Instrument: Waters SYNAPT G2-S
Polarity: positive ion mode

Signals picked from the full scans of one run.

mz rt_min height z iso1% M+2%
368.425 12.22 3.7e2 - - -
360.362 12.22 3.4e2 - - -
113.072 12.22 2.8e2 - - -
844.777 12.22 2.8e2 - - -
194.128 12.22 2.4e2 - - -
826.712 12.22 2.1e2 - - -
438.856 12.28 3.8e2 - - -
178.123 12.28 3.4e2 - - -
656.798 12.28 3.1e2 - - -
132.987 12.28 3.1e2 - - -
696.508 12.28 3.1e2 - - -
333.332 12.28 2.7e2 - - -
216.923 12.36 1.1e3 - - -
373.119 12.36 8.6e2 - - -
261.131 12.36 6.3e2 - - -
650.852 12.36 5.0e2 - - -
174.084 12.36 4.2e2 - - -
139.097 12.36 4.0e2 - - -
108.081 12.36 3.5e2 - - -
454.829 12.36 3.4e2 - - -
817.658 12.36 3.0e2 - - -
536.797 12.36 2.6e2 - - -
100.957 12.36 2.3e2 - - -
329.228 12.36 1.9e2 - - -
342.866 12.42 3.6e2 - - -
150.128 12.42 3.4e2 - - -
227.127 12.42 3.0e2 - - -
358.150 12.42 2.2e2 - - -
276.873 12.42 2.1e2 - - -
412.846 12.42 1.9e2 - - -
230.144 12.50 8.6e2 - - -
158.097 12.50 7.9e2 - - -
135.092 12.50 2.4e2 - - -
231.251 12.50 2.4e2 - - -
134.096 12.50 1.9e2 - - -
190.135 12.50 1.7e2 - - -
355.153 12.56 6.7e2 - - -
279.093 12.56 4.7e2 - - -
802.802 12.56 4.2e2 - - -
290.075 12.56 3.8e2 - - -
845.708 12.56 3.1e2 - - -
708.815 12.56 2.8e2 - - -
814.681 12.56 2.8e2 - - -
338.340 12.56 2.2e2 - - -
175.133 12.63 8.6e2 - - -
150.103 12.63 5.5e2 - - -
286.951 12.63 5.5e2 - - -
149.108 12.63 4.0e2 - - -
139.123 12.63 4.0e2 - - -
740.751 12.63 3.0e2 - - -
201.111 12.63 3.0e2 - - -
422.880 12.63 3.0e2 - - -
138.055 12.63 2.4e2 - - -
114.092 12.63 2.3e2 - - -
230.248 12.69 9.5e2 - - -
271.152 12.69 7.7e2 1 25 -
136.087 12.69 5.2e2 - - -
400.216 12.69 4.8e2 - - -
611.187 12.69 3.9e2 - - -
259.152 12.69 3.3e2 - - -
227.954 12.69 2.7e2 - - -
204.124 12.69 1.9e2 - - -
112.896 12.75 9.7e2 - - -
189.052 12.75 4.9e2 - - -
341.265 12.75 4.7e2 - - -
260.899 12.75 4.4e2 - - -
463.877 12.75 3.6e2 - - -
430.388 12.75 2.9e2 - - -
220.111 12.75 2.9e2 - - -
152.082 12.75 2.2e2 - - -
250.867 12.83 6.2e2 - - -
233.078 12.83 5.3e2 - - -
381.109 12.83 4.8e2 - - -
133.076 12.83 3.3e2 - - -
677.505 12.83 3.2e2 - - -
831.680 12.83 3.0e2 - - -
148.961 12.83 2.5e2 - - -
174.102 12.83 1.9e2 - - -
351.099 12.89 9.2e2 - - -
360.244 12.89 6.0e2 - - -
817.662 12.89 4.1e2 - - -
245.137 12.89 3.5e2 - - -
373.221 12.89 3.1e2 - - -
216.128 12.89 3.1e2 - - -
356.190 12.89 2.8e2 - - -
133.087 12.89 2.8e2 - - -
421.146 12.89 2.6e2 - - -
377.210 12.89 2.3e2 - - -
806.602 12.89 1.7e2 - - -
125.091 12.97 7.1e2 - - -
550.627 12.97 6.8e2 - - -
215.089 12.97 4.7e2 - - -
226.160 12.97 4.3e2 - - -
174.081 12.97 2.9e2 - - -
216.125 12.97 2.1e2 - - -
789.621 13.02 9.0e2 - - -
123.941 13.02 7.1e2 - - -
139.915 13.02 6.2e2 - - -
231.121 13.02 4.7e2 - - -
395.891 13.02 3.1e2 - - -
266.841 13.02 2.9e2 - - -
190.134 13.02 2.3e2 - - -
405.170 13.02 2.2e2 - - -
833.240 13.02 2.1e2 - - -
207.125 13.02 2.0e2 - - -
234.894 13.10 8.7e2 - - -
259.916 13.10 6.4e2 - - -
745.592 13.10 4.2e2 - - -
405.174 13.10 3.9e2 - - -
354.894 13.10 3.9e2 - - -
107.967 13.10 3.7e2 - - -
290.072 13.10 3.5e2 - - -
187.094 13.10 3.2e2 - - -
621.482 13.10 2.4e2 - - -
428.827 13.10 2.1e2 - - -
472.810 13.10 1.9e2 - - -
436.857 13.16 1.2e3 - - -
384.845 13.16 8.5e2 - - -
724.781 13.16 7.9e2 - - -
819.785 13.16 4.8e2 - - -
370.869 13.16 4.6e2 - - -
468.805 13.16 4.0e2 - - -
784.733 13.16 3.7e2 - - -
726.778 13.16 3.6e2 - - -
808.738 13.16 3.6e2 - - -
683.812 13.16 3.3e2 - - -
674.766 13.16 3.0e2 - - -
846.701 13.16 3.0e2 - - -
784.662 13.16 2.8e2 - - -
190.912 13.22 1.2e3 - - -
546.823 13.22 1.0e3 - - -
146.981 13.22 1.0e3 - - -
844.779 13.22 9.1e2 - - -
614.807 13.22 8.9e2 - - -
766.757 13.22 8.8e2 - - -
452.831 13.22 7.6e2 - - -
504.845 13.22 7.6e2 - - -
264.844 13.22 6.8e2 - - -
740.754 13.22 6.6e2 - - -
520.820 13.22 6.2e2 - - -
588.807 13.22 6.1e2 - - -
244.924 13.22 6.0e2 - - -
124.923 13.22 5.3e2 - - -
114.894 13.22 5.3e2 - - -
698.774 13.22 5.0e2 - - -
658.791 13.22 5.0e2 - - -
810.740 13.22 4.0e2 - - -
782.731 13.22 4.0e2 - - -
276.871 13.22 3.8e2 - - -
714.741 13.22 3.3e2 - - -
506.841 13.22 2.9e2 - - -
812.771 13.22 2.6e2 - - -
313.162 13.22 2.1e2 - - -
437.868 13.22 1.8e2 - - -
137.072 13.30 2.9e2 - - -
271.166 13.36 8.4e2 - - -
116.972 13.44 9.0e2 - - -
141.936 13.44 9.0e2 - - -
127.957 13.44 8.9e2 - - -
140.997 13.44 8.9e2 - - -
143.981 13.44 8.6e2 - - -
174.090 13.44 7.4e2 - - -
144.992 13.49 3.9e2 - - -
258.862 13.49 3.7e2 - - -
125.964 13.49 2.7e2 - - -
108.068 13.63 4.2e2 - - -
111.009 13.63 2.1e2 - - -
242.890 13.63 2.0e2 - - -
139.963 13.68 6.8e2 - - -
115.979 13.68 3.9e2 - - -
143.975 13.68 3.6e2 - - -
102.013 13.68 3.6e2 - - -
138.964 13.68 3.5e2 - - -
145.930 13.76 1.2e3 - - -
159.957 13.76 9.9e2 - - -
135.993 13.76 9.8e2 - - -
186.956 13.76 8.1e2 - - -
136.463 13.76 7.8e2 - - -
196.912 13.76 7.5e2 - - -
247.893 13.76 7.2e2 - - -
213.921 13.76 6.8e2 - - -
193.917 13.76 6.0e2 - - -
100.933 13.76 5.4e2 - - -
246.860 13.76 4.4e2 - - -
275.888 13.76 3.7e2 - - -
258.886 13.76 3.2e2 - - -
182.985 13.76 3.1e2 - - -
209.938 13.76 3.1e2 - - -
159.970 13.76 2.9e2 - - -
176.933 13.76 2.3e2 - - -
217.859 13.76 2.2e2 - - -
193.929 13.76 1.9e2 - - -
130.942 13.76 1.3e2 - - -
173.963 13.76 1.3e2 - - -
262.857 13.82 1.1e3 - - -
167.917 13.82 7.2e2 - - -
303.883 13.82 6.1e2 - - -
246.863 13.82 4.8e2 - - -
192.922 13.82 4.3e2 - - -
307.860 13.82 4.3e2 - - -
218.868 13.82 3.1e2 - - -
392.814 13.82 2.8e2 - - -
149.961 13.82 2.7e2 - - -
211.929 13.82 1.5e2 - - -
123.055 13.82 1.5e2 - - -
149.927 13.82 1.4e2 - - -
265.867 13.82 1.3e2 - - -
111.968 13.90 6.3e2 - - -
140.971 13.90 4.1e2 - - -
170.982 13.90 2.9e2 - - -
234.862 13.90 2.7e2 - - -
230.891 13.90 2.7e2 - - -
177.968 13.90 2.2e2 - - -
197.067 13.90 1.5e2 - - -
129.935 13.90 1.2e2 - - -
208.943 13.95 6.2e2 - - -
389.814 13.95 5.3e2 - - -
309.937 13.95 3.1e2 - - -
219.897 13.95 3.1e2 - - -
156.966 13.95 2.9e2 - - -
250.956 13.95 2.4e2 - - -
135.946 13.95 2.4e2 - - -
128.951 13.95 2.3e2 - - -
312.839 13.95 1.9e2 - - -
179.921 13.95 1.6e2 - - -
173.983 13.95 1.4e2 - - -
185.893 13.95 1.2e2 - - -
181.933 14.03 7.5e2 - - -
194.952 14.03 3.4e2 - - -
158.003 14.03 3.1e2 - - -
129.955 14.03 2.7e2 - - -
199.942 14.03 1.6e2 - - -
185.940 14.03 1.4e2 - - -
192.949 14.09 7.5e2 - - -
124.977 14.09 5.0e2 - - -
115.940 14.09 3.1e2 - - -
122.061 14.09 2.8e2 - - -
325.868 14.09 2.3e2 - - -
263.866 14.09 2.2e2 - - -
152.923 14.09 1.6e2 - - -
250.954 14.14 2.6e2 - - -
132.951 14.14 1.9e2 - - -
269.908 14.14 1.7e2 - - -
114.964 14.14 1.7e2 - - -
225.904 14.14 7.9e1 - - -
279.863 14.18 2.7e2 - - -
194.927 14.18 1.3e2 - - -
191.940 14.24 3.3e2 - - -
238.938 14.24 2.3e2 - - -
220.933 14.24 1.5e2 - - -
234.940 14.24 1.5e2 - - -
173.960 14.24 1.0e2 - - -
131.964 14.30 1.2e2 - - -
141.936 14.30 1.1e2 - - -
145.106 14.37 3.4e2 - - -
189.052 14.37 2.8e2 - - -
258.889 14.37 1.3e2 - - -
216.933 14.37 1.2e2 - - -
217.861 14.37 1.1e2 - - -
159.972 14.37 1.1e2 - - -
116.951 14.37 1.1e2 - - -
237.940 14.43 3.6e2 - - -
177.956 14.43 2.9e2 - - -
135.080 14.48 9.5e1 - - -
177.968 14.54 1.1e2 - - -
226.953 14.54 9.6e1 - - -
367.829 14.58 1.2e2 - - -
174.938 14.58 9.9e1 - - -
115.975 14.66 1.7e2 - - -
234.945 14.72 1.2e2 - - -
289.930 14.72 9.5e1 - - -
191.982 14.82 9.6e1 - - -
